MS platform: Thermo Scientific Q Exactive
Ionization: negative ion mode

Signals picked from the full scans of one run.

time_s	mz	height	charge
61	192.020	1.6e5	-
62	285.103	2.7e5	-
62	260.017	2.4e5	-
62	389.077	1.2e5	-
62	353.100	1.1e5	-
62	268.047	1.1e5	-
62	287.100	9.2e4	-
62	266.087	8.5e4	-
62	262.014	8.4e4	-
62	259.020	7.1e4	-
63	328.014	8.3e4	-
66	306.043	7.2e4	-
66	198.954	4.0e5	-
68	197.958	1.0e5	-
68	258.975	9.1e4	-
68	241.001	7.2e4	-
68	312.908	6.8e4	1
68	246.022	1.0e5	-
68	222.991	7.9e4	-
68	330.919	6.8e4	-
68	280.957	6.5e4	-
69	302.018	2.8e5	-
69	301.021	8.1e4	-
69	188.033	5.8e4	-
69	359.976	5.8e4	-
70	85.004	3.0e5	-
70	122.025	3.0e5	1
70	143.991	1.4e5	-
70	101.981	1.1e5	-
70	124.984	1.1e5	-
70	365.013	6.5e4	-
70	114.926	1.7e5	-
70	391.021	6.4e4	-
71	131.071	1.4e5	-
71	220.082	7.3e4	-
71	95.025	4.2e5	1
71	109.041	2.7e5	-
71	128.035	1.7e5	-
71	124.040	1.6e5	-
71	218.067	6.8e4	-
